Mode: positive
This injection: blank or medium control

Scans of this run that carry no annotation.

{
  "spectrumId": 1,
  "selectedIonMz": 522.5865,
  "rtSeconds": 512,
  "peak_list": {"101.0676": 82, "146.9756": 64, "147.0929": 72, "184.0751": 59, "190.9009": 59, "195.0976": 69, "208.9167": 54, "209.1902": 51, "231.0645": 72, "236.0628": 72, "254.1159": 51, "268.7924": 62, "310.2800": 51, "310.3019": 64, "329.2279": 100, "347.1749": 51, "351.0760": 51, "353.2062": 49, "373.1769": 54, "379.1775": 54, "383.2090": 51, "413.2738": 49, "435.1667": 49, "505.3123": 49, "519.3260": 59, "520.2903": 64, "520.3833": 54, "520.5250": 56}
}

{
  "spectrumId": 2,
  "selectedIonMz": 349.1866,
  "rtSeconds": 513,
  "peak_list": {"85.1018": 8, "89.0609": 7, "100.1103": 8, "184.1013": 5, "223.1074": 5, "240.1236": 6, "347.2065": 8, "349.1877": 100}
}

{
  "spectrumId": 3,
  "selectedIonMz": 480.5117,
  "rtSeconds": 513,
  "peak_list": {"125.0877": 9, "175.1369": 7, "214.2172": 4, "221.0825": 4, "235.0178": 5, "251.1450": 8, "284.2957": 4, "301.1401": 4, "309.1088": 4, "319.2288": 7, "324.8081": 4, "337.1278": 4, "353.2256": 8, "354.8580": 4, "355.3041": 5, "365.1692": 4, "368.3221": 4, "405.1913": 4, "405.3063": 6, "408.2711": 4, "440.8780": 4, "465.3942": 4, "478.2791": 8, "480.5142": 100}
}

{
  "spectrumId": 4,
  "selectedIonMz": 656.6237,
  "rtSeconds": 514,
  "peak_list": {"77.0220": 7, "81.0271": 7, "89.0625": 8, "108.0842": 12, "117.0956": 10, "137.0554": 8, "147.0880": 8, "164.9920": 7, "199.0980": 8, "204.1562": 9, "225.1583": 9, "265.2787": 10, "273.2195": 7, "303.2134": 10, "323.0853": 16, "329.2300": 8, "351.2303": 8, "373.2513": 21, "418.2924": 10, "454.2478": 7, "488.8060": 10, "491.3079": 8, "637.6205": 8, "638.6039": 7, "653.4005": 100, "653.7738": 8, "653.9805": 7, "654.4036": 57}
}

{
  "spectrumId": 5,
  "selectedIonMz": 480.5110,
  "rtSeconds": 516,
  "peak_list": {"137.0606": 6, "163.0719": 7, "175.0780": 6, "239.0914": 5, "253.1333": 5, "256.2654": 16, "257.2752": 10, "283.1522": 6, "312.0142": 6, "319.1574": 6, "342.0730": 5, "357.2055": 5, "361.0974": 9, "401.2863": 5, "436.9499": 7, "439.0092": 6, "441.3091": 7, "476.6798": 5, "477.2878": 6, "477.3254": 6, "478.2458": 10, "480.5138": 100}
}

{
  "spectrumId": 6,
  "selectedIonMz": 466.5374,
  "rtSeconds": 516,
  "peak_list": {"101.0600": 9, "175.0378": 9, "175.0963": 6, "242.2881": 7, "325.8337": 5, "335.2923": 4, "349.0310": 4, "353.1392": 4, "402.9150": 5, "407.2131": 5, "448.3514": 5, "464.2599": 5, "464.4315": 4, "466.5353": 100}
}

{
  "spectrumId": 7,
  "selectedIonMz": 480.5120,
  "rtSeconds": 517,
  "peak_list": {"124.9352": 4, "132.1021": 4, "139.0539": 4, "155.1198": 5, "173.0540": 6, "198.0727": 5, "201.1569": 4, "227.2362": 3, "246.2546": 4, "255.9302": 6, "256.2624": 8, "256.8195": 4, "257.2706": 5, "284.9119": 3, "306.1017": 4, "309.1934": 5, "315.1221": 5, "316.0976": 5, "335.0882": 3, "360.8650": 3, "361.8752": 5, "363.2197": 3, "365.1586": 4, "476.3434": 4, "476.4435": 5, "477.4422": 4, "478.3155": 4, "480.5171": 100}
}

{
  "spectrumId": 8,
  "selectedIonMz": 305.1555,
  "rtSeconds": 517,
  "peak_list": {"123.0427": 3, "178.0905": 4, "195.0996": 5, "261.1613": 2, "303.1335": 4, "305.1587": 100}
}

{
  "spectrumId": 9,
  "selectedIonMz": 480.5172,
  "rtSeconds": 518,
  "peak_list": {"95.0059": 3, "113.0710": 5, "123.0372": 5, "157.0262": 6, "163.0676": 5, "203.1452": 4, "204.1082": 3, "207.0383": 6, "211.0163": 3, "228.0112": 5, "228.2140": 4, "228.2314": 6, "246.8369": 3, "249.1583": 4, "256.2579": 4, "284.2965": 3, "285.2993": 3, "291.0801": 4, "297.0360": 6, "307.1467": 4, "341.2007": 5, "349.1964": 4, "350.0471": 7, "367.1484": 7, "480.5132": 100}
}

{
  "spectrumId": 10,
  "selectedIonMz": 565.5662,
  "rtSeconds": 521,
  "peak_list": {"142.9417": 9, "177.1117": 8, "182.9066": 6, "199.2048": 7, "203.0513": 9, "207.1819": 9, "233.1157": 7, "267.1740": 7, "277.2085": 6, "281.2946": 18, "282.2792": 100, "299.3107": 21, "307.1592": 6, "310.3117": 69, "311.3111": 14, "312.3181": 7, "327.3519": 9, "328.3222": 7, "348.1647": 7, "357.2585": 6, "437.2262": 7, "467.3707": 10, "488.3333": 7, "562.5715": 19, "563.3324": 11, "563.3798": 13, "563.5692": 23, "565.5707": 72}
}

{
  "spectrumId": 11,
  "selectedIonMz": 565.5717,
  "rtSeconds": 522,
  "peak_list": {"84.0441": 9, "135.0825": 8, "141.1669": 7, "153.0619": 9, "195.1440": 7, "203.0312": 7, "223.1035": 8, "227.1821": 7, "281.2973": 32, "282.2811": 55, "283.2487": 9, "283.2830": 28, "285.2047": 6, "299.3030": 9, "310.2855": 12, "310.3165": 52, "311.3026": 11, "328.3331": 10, "329.2235": 9, "344.2508": 7, "351.1886": 9, "365.1671": 11, "400.9905": 9, "562.5680": 39, "563.3500": 13, "563.4651": 7, "563.5549": 16, "565.5682": 100}
}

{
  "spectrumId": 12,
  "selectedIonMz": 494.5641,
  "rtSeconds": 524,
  "peak_list": {"98.9848": 11, "123.0407": 4, "137.0591": 4, "182.9430": 5, "203.1026": 5, "211.1108": 6, "239.1141": 5, "249.1404": 6, "284.8149": 5, "307.1605": 5, "309.1199": 4, "313.1700": 6, "345.2282": 8, "351.1122": 8, "367.2726": 5, "391.3132": 5, "431.2766": 4, "494.5681": 100}
}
